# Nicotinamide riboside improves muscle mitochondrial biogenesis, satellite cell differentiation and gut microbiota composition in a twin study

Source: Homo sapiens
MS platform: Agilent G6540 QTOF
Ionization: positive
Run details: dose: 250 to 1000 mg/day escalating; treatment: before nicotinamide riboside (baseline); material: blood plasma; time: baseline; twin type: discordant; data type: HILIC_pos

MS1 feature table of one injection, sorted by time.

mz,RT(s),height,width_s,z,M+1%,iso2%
164.074,227,7.4e2,4,-,-,-
378.325,227,6.4e2,39,-,-,-
202.917,227,5.7e2,4,-,-,-
229.203,227,4.8e2,3,-,-,-
408.368,227,2.3e3,57,-,-,-
513.419,227,7.6e2,9,-,-,-
565.568,227,7.5e2,18,-,-,-
422.347,227,7.0e2,4,-,-,-
289.293,227,6.5e2,11,-,-,-
557.447,227,6.4e2,21,-,-,-
391.338,228,7.2e2,3,-,-,-
147.048,228,6.2e2,4,-,-,-
452.394,228,2.2e3,66,-,-,-
226.180,228,6.7e2,7,-,-,-
251.185,228,5.1e2,12,-,-,-
172.851,228,3.9e2,17,-,-,-
439.382,229,1.4e3,59,-,-,-
322.284,229,7.2e2,14,-,-,-
644.492,229,6.0e2,20,-,-,-
659.513,229,4.1e2,12,-,-,-
227.173,230,1.1e3,14,-,-,-
336.313,230,9.8e2,32,-,-,-
363.313,230,5.6e2,4,-,-,-
185.164,230,5.2e2,9,-,-,-
237.234,230,5.0e2,5,-,-,-
392.245,230,4.8e2,7,-,-,-
96.922,231,7.3e2,28,-,-,-
128.070,232,6.2e2,7,-,-,-
702.537,232,6.0e2,26,-,-,-
230.187,232,5.7e2,7,-,-,-
181.170,232,4.7e2,5,-,-,-
166.084,232,1.7e3,6,-,-,-
325.151,232,8.9e2,3,-,-,-
175.109,232,7.2e2,3,-,-,-
615.487,232,6.3e2,43,-,-,-
381.341,232,5.5e2,11,-,-,-
344.226,232,4.0e2,5,-,-,-
498.399,232,3.8e2,5,-,-,-
378.331,233,5.7e2,8,-,-,-
469.390,233,5.7e2,3,-,-,-
365.345,233,5.0e2,20,-,-,-
175.108,233,8.5e2,9,-,-,-
464.192,233,7.7e2,4,-,-,-
381.338,233,4.9e2,12,-,-,-
251.187,233,4.7e2,4,-,-,-
162.128,234,5.7e2,7,-,-,-
424.363,235,2.3e3,37,-,-,-
200.128,235,7.9e2,7,-,-,-
358.093,235,5.7e2,18,-,-,-
144.643,235,5.4e2,5,-,-,-
133.077,235,4.2e2,10,-,-,-
350.326,235,2.0e3,48,-,-,-
380.337,235,1.7e3,38,-,-,-
363.309,235,6.3e2,15,-,-,-
208.169,235,5.6e2,6,-,-,-
312.160,236,4.3e2,6,-,-,-
239.149,236,9.2e2,19,-,-,-
584.477,236,8.9e2,8,-,-,-
195.149,236,4.8e2,4,-,-,-
171.147,236,4.6e2,2,-,-,-
155.118,237,4.5e2,5,-,-,-
213.198,238,5.9e2,8,-,-,-
337.144,238,5.4e2,11,-,-,-
150.127,238,5.1e2,6,-,-,-
281.091,238,4.6e2,5,-,-,-
139.123,238,1.6e3,24,-,-,-
311.314,238,9.7e2,14,-,-,-
707.492,238,9.3e2,7,-,-,-
122.055,238,6.3e2,7,-,-,-
428.383,238,5.7e2,8,-,-,-
672.526,238,5.1e2,12,-,-,-
80.948,238,4.6e2,11,-,-,-
197.129,238,4.1e2,4,-,-,-
710.209,238,3.8e2,7,-,-,-
227.175,239,1.3e3,27,-,-,-
158.154,239,7.5e2,11,-,-,-
256.176,239,5.4e2,16,-,-,-
422.352,239,4.2e2,7,-,-,-
125.107,239,2.1e3,49,-,-,-
384.348,239,1.2e3,8,-,-,-
541.445,239,6.9e2,7,-,-,-
391.288,239,6.8e2,5,-,-,-
702.540,239,6.0e2,7,-,-,-
565.567,239,5.3e2,9,-,-,-
290.284,239,5.0e2,6,-,-,-
382.379,239,4.5e2,7,-,-,-
141.102,239,4.1e2,8,-,-,-
402.100,239,4.0e2,8,-,-,-
288.290,240,1.7e3,63,-,-,-
226.159,240,1.4e3,10,-,-,-
391.341,240,7.7e2,6,-,-,-
280.239,240,7.6e2,2,-,-,-
243.136,240,6.6e2,10,-,-,-
195.185,240,6.5e2,11,-,-,-
158.069,240,6.1e2,2,-,-,-
114.055,240,6.0e2,7,-,-,-
139.051,240,4.7e2,6,-,-,-
396.360,240,4.2e2,24,-,-,-
266.222,241,1.0e3,7,-,-,-
285.298,241,5.9e2,45,-,-,-
181.134,241,5.5e2,20,-,-,-
319.283,241,5.4e2,9,-,-,-
688.521,241,4.6e2,29,-,-,-
349.292,241,4.4e2,6,-,-,-
111.091,242,6.3e2,5,-,-,-
316.320,242,5.3e2,9,-,-,-
224.176,242,5.0e2,6,-,-,-
210.163,242,4.8e2,9,-,-,-
158.066,243,6.5e2,4,-,-,-
365.344,243,4.9e2,2,-,-,-
453.345,243,3.9e2,10,-,-,-
118.412,243,7.0e2,3,-,-,-
333.301,243,6.9e2,26,-,-,-
322.287,243,4.9e2,5,-,-,-
234.223,243,4.7e2,17,-,-,-
223.216,243,3.9e2,11,-,-,-
261.181,244,1.7e3,4,-,-,-
257.148,244,1.4e3,3,-,-,-
273.121,244,1.4e3,3,-,-,-
453.398,244,1.0e3,15,-,-,-
237.233,244,8.0e2,8,-,-,-
347.315,244,4.3e2,13,-,-,-
243.288,244,1.2e3,21,-,-,-
469.393,244,7.6e2,14,-,-,-
153.138,244,5.0e2,14,-,-,-
178.159,245,4.3e2,8,-,-,-
262.252,246,4.1e2,10,-,-,-
157.133,246,7.7e2,4,-,-,-
557.442,246,6.0e2,11,-,-,-
59.060,247,6.8e2,8,-,-,-
227.155,247,5.3e2,6,-,-,-
363.313,247,5.2e2,6,-,-,-
155.117,247,4.5e2,18,-,-,-
242.223,248,9.4e2,23,-,-,-
352.321,248,4.9e2,4,-,-,-
454.370,248,4.3e2,7,-,-,-
496.420,249,2.0e3,35,-,-,-
143.118,249,1.2e3,21,-,-,-
679.511,249,9.0e2,15,1,59,-
152.070,249,7.2e2,8,-,-,-
131.162,249,6.7e2,13,-,-,-
184.145,249,4.7e2,9,-,-,-
659.514,249,4.6e2,20,-,-,-
251.183,249,4.6e2,8,-,-,-
146.093,249,1.4e3,3,-,-,-
351.327,249,5.3e2,10,-,-,-
149.023,249,4.9e2,3,-,-,-
175.072,250,2.0e3,6,-,-,-
428.337,250,7.5e2,29,-,-,-
213.196,250,7.2e2,11,-,-,-
520.339,250,4.0e2,20,-,-,-
382.378,250,6.7e2,5,-,-,-
213.140,250,4.5e2,6,-,-,-
339.343,251,8.3e2,7,-,-,-
289.293,251,5.2e2,14,-,-,-
364.308,251,4.9e2,10,-,-,-
392.289,251,4.7e2,4,-,-,-
142.096,251,4.6e2,4,-,-,-
89.059,251,3.8e2,10,-,-,-
565.568,252,5.5e2,10,-,-,-
473.137,252,4.9e2,5,-,-,-
114.091,252,4.7e2,27,-,-,-
100.112,252,4.4e2,7,-,-,-
524.371,252,4.4e2,3,-,-,-
358.092,252,3.8e2,15,-,-,-
829.534,253,5.4e2,4,-,-,-
172.106,253,5.3e2,5,-,-,-
109.076,253,4.6e2,11,-,-,-
402.097,253,4.5e2,22,-,-,-
149.060,254,2.3e3,3,-,-,-
258.110,254,1.5e3,4,-,-,-
114.065,254,1.0e3,15,-,-,-
312.158,254,8.5e2,12,-,-,-
496.340,254,8.3e2,12,-,-,-
103.054,254,6.1e2,4,-,-,-
132.051,254,4.9e2,5,-,-,-
245.192,254,3.8e2,5,-,-,-
210.051,254,1.1e3,4,-,-,-
126.065,254,6.2e2,4,-,-,-
225.125,254,6.2e2,3,-,-,-
346.130,254,5.1e2,6,-,-,-
170.129,254,4.4e2,10,-,-,-
226.023,254,4.4e2,3,-,-,-
115.086,254,4.1e2,11,-,-,-
828.527,255,7.2e2,4,-,-,-
312.228,255,6.7e2,4,-,-,-
408.331,255,5.3e2,9,-,-,-
257.221,255,4.6e2,10,-,-,-
446.137,255,3.9e2,4,-,-,-
228.196,255,2.3e3,35,-,-,-
168.122,255,8.4e2,26,-,-,-
243.206,255,6.1e2,11,-,-,-
199.130,256,7.3e2,15,-,-,-
171.149,256,6.0e2,14,-,-,-
311.315,257,8.4e2,9,-,-,-
224.131,257,6.4e2,4,-,-,-
198.160,257,6.1e2,6,-,-,-
208.133,257,5.2e2,31,-,-,-
537.535,257,9.3e2,32,1,42,-
141.102,257,6.6e2,14,-,-,-
251.184,257,5.4e2,9,-,-,-
266.106,257,5.1e2,18,-,-,-
381.338,257,4.4e2,15,-,-,-
139.051,257,4.1e2,16,-,-,-
440.382,257,4.1e2,12,-,-,-
300.200,257,4.0e2,5,-,-,-
175.108,258,8.8e2,24,-,-,-
197.130,258,5.8e2,13,-,-,-
226.187,258,5.7e2,3,-,-,-
338.143,258,5.2e2,7,-,-,-
520.335,258,5.2e2,9,-,-,-
156.112,258,5.0e2,12,-,-,-
364.143,258,4.9e2,11,-,-,-
495.240,258,4.4e2,5,-,-,-
172.096,258,1.1e3,5,-,-,-
210.160,258,6.9e2,30,-,-,-
290.104,258,5.1e2,4,-,-,-
312.154,259,9.9e2,6,-,-,-
794.550,259,8.5e2,6,1,45,-
408.179,259,8.5e2,7,-,-,-
394.162,259,6.6e2,6,-,-,-
435.179,259,5.8e2,12,-,-,-
565.563,259,5.2e2,23,-,-,-
392.283,259,3.9e2,6,-,-,-
381.174,259,3.8e2,6,-,-,-
170.130,260,5.4e2,3,-,-,-
257.222,260,4.9e2,9,-,-,-
346.072,260,4.8e2,5,-,-,-
218.093,260,1.1e3,4,-,-,-
224.127,260,1.1e3,4,-,-,-
281.113,260,6.8e2,4,-,-,-
475.131,260,6.8e2,4,-,-,-
196.025,260,6.4e2,6,-,-,-
473.132,260,6.2e2,4,-,-,-
234.222,260,5.8e2,4,-,-,-
568.233,260,5.6e2,4,-,-,-
319.068,260,5.4e2,3,-,-,-
377.096,260,4.0e2,4,-,-,-
142.065,261,1.8e3,4,-,-,-
115.055,261,1.7e3,4,-,-,-
117.058,261,1.5e3,5,-,-,-
170.060,261,1.4e3,4,-,-,-
359.124,261,1.1e3,27,-,-,-
702.165,261,1.0e3,3,-,-,-
688.169,261,9.7e2,2,-,-,-
666.189,261,9.5e2,2,-,-,-
541.234,261,9.5e2,4,1,32,-
265.036,261,9.0e2,4,-,-,-
157.077,261,7.8e2,4,-,-,-
160.075,261,7.6e2,5,-,-,-
870.277,261,7.6e2,2,-,-,-
446.134,261,6.5e2,6,-,-,-
430.163,261,5.0e2,7,-,-,-
476.195,261,4.5e2,3,-,-,-
391.342,261,3.8e2,15,-,-,-
256.173,261,3.8e2,12,-,-,-
192.066,261,2.0e3,4,-,-,-
249.134,261,1.5e3,4,-,-,-
375.098,261,1.3e3,12,-,-,-
115.087,261,1.3e3,5,-,-,-
432.119,261,7.6e2,3,-,-,-
520.057,261,7.3e2,4,-,-,-
867.540,261,5.5e2,4,-,-,-
528.199,261,5.5e2,7,-,-,-
598.253,261,5.4e2,4,-,-,-
350.112,261,4.0e2,6,-,-,-
195.123,262,2.2e3,46,-,-,-
129.102,262,1.2e3,6,-,-,-
158.082,262,9.6e2,4,-,-,-
136.075,262,7.6e2,4,-,-,-
322.283,262,6.5e2,17,-,-,-
103.955,263,1.7e3,46,-,-,-
628.499,263,5.3e2,13,-,-,-
396.353,263,4.6e2,4,-,-,-
453.345,263,4.4e2,6,-,-,-
243.132,263,4.1e2,4,-,-,-
72.081,264,7.0e2,3,-,-,-
316.321,264,5.8e2,10,-,-,-
162.124,264,5.5e2,4,-,-,-
385.349,264,4.6e2,4,-,-,-
150.113,264,4.4e2,12,-,-,-
354.335,264,4.2e2,7,-,-,-
237.232,265,6.4e2,11,-,-,-
282.278,265,4.3e2,21,-,-,-
299.137,265,6.0e2,2,-,-,-
283.174,265,4.5e2,11,-,-,-
395.355,266,1.1e3,18,-,-,-
336.314,266,7.1e2,5,-,-,-
289.294,266,5.5e2,12,-,-,-
122.094,266,5.4e2,7,-,-,-
158.154,266,5.3e2,21,-,-,-
422.349,266,4.7e2,9,-,-,-
280.240,266,4.5e2,6,-,-,-
188.128,266,4.4e2,4,-,-,-
226.181,266,7.5e2,6,-,-,-
116.070,266,6.7e2,6,-,-,-
565.567,266,5.9e2,13,1,45,-
170.127,266,4.9e2,17,-,-,-
192.138,267,2.1e3,27,-,-,-
168.123,267,7.7e2,12,-,-,-
428.384,267,5.6e2,32,-,-,-
198.157,267,4.5e2,5,-,-,-
126.109,267,4.3e2,8,-,-,-
211.145,267,3.9e2,6,-,-,-
339.345,268,1.0e3,8,-,-,-
276.197,268,7.3e2,20,-,-,-
663.453,268,1.3e3,18,-,-,-
382.379,268,9.6e2,5,-,-,-
199.130,268,7.0e2,14,-,-,-
435.321,268,6.0e2,4,-,-,-
105.953,269,1.1e3,12,-,-,-
251.183,269,6.0e2,5,-,-,-
181.133,269,4.2e2,15,-,-,-
195.187,269,3.9e2,3,-,-,-
151.096,269,2.0e3,35,-,-,-
272.233,269,7.4e2,10,-,-,-
102.091,269,6.6e2,4,-,-,-
708.495,269,4.9e2,9,-,-,-
155.082,269,4.2e2,11,-,-,-
351.331,270,5.5e2,17,-,-,-
125.070,270,4.5e2,3,-,-,-
145.984,270,3.8e2,18,-,-,-
179.126,270,3.8e2,4,-,-,-
391.284,271,1.4e3,33,-,-,-
384.348,271,1.3e3,12,-,-,-
160.097,271,7.2e2,5,-,-,-
336.320,271,6.9e2,3,-,-,-
312.325,271,6.4e2,18,-,-,-
203.063,271,4.8e2,18,-,-,-
153.102,271,4.4e2,5,-,-,-
346.224,271,7.4e2,2,-,-,-
244.191,272,1.1e3,9,-,-,-
408.176,272,7.7e2,5,-,-,-
469.435,272,5.2e2,4,-,-,-
372.349,272,4.7e2,4,-,-,-
538.542,272,4.5e2,12,-,-,-
794.544,272,1.1e3,4,1,66,-
483.177,272,6.5e2,2,-,-,-
495.236,272,4.4e2,2,-,-,-
337.143,273,1.9e3,5,-,-,-
394.165,273,9.6e2,6,-,-,-
69.069,273,7.2e2,3,-,-,-
174.123,273,5.4e2,23,-,-,-
385.350,273,5.3e2,6,-,-,-
196.023,273,5.0e2,7,-,-,-
243.207,273,4.9e2,10,-,-,-
257.223,273,4.3e2,8,-,-,-
162.125,273,3.9e2,10,-,-,-
227.175,274,9.9e2,8,-,-,-
142.097,274,7.1e2,20,-,-,-
430.165,274,6.6e2,9,-,-,-
237.232,274,5.4e2,13,-,-,-
378.325,274,4.9e2,7,-,-,-
282.277,274,4.2e2,6,-,-,-
158.067,274,1.7e3,23,-,-,-
242.220,274,7.6e2,8,-,-,-
392.288,274,7.2e2,12,-,-,-
229.196,274,6.5e2,5,-,-,-
354.336,274,3.9e2,5,-,-,-
157.133,276,6.7e2,7,-,-,-
707.488,276,7.4e2,7,-,-,-
513.417,276,5.7e2,4,-,-,-
557.444,276,4.4e2,12,-,-,-
628.496,276,4.3e2,8,-,-,-
322.283,277,4.6e2,14,-,-,-
409.374,277,4.4e2,7,-,-,-
111.056,277,4.3e2,6,-,-,-
212.144,277,9.1e2,8,-,-,-
469.390,277,4.8e2,6,-,-,-
472.371,277,4.3e2,6,-,-,-
224.129,278,1.3e3,16,-,-,-
222.113,278,9.2e2,16,-,-,-
644.495,278,7.7e2,6,-,-,-
193.143,278,7.4e2,7,-,-,-
276.193,278,5.6e2,6,-,-,-
130.050,278,4.9e2,6,-,-,-
435.322,278,4.4e2,5,-,-,-
180.050,279,1.0e3,8,-,-,-
664.457,279,6.6e2,16,-,-,-
377.326,279,6.4e2,6,-,-,-
122.055,279,5.7e2,7,-,-,-
59.060,279,5.5e2,11,-,-,-
382.379,280,1.1e3,6,-,-,-
241.154,280,8.7e2,12,-,-,-
80.947,280,7.4e2,4,-,-,-
223.153,280,3.8e2,4,-,-,-
250.178,280,1.0e3,2,-,-,-
249.157,281,3.8e2,5,-,-,-
1518.709,282,2.1e3,9,-,-,-
399.307,282,1.1e3,9,-,-,-
839.836,282,8.4e2,11,-,-,-
450.319,282,4.5e2,12,-,-,-
1587.190,282,4.1e2,4,-,-,-
385.292,282,5.1e2,9,-,-,-
517.371,282,4.6e2,6,-,-,-
273.166,282,4.2e2,10,-,-,-
567.891,283,9.4e2,9,1,49,-
487.359,283,8.1e2,9,-,-,-
736.856,283,7.1e2,6,-,-,-
1009.303,283,5.8e2,8,-,-,-
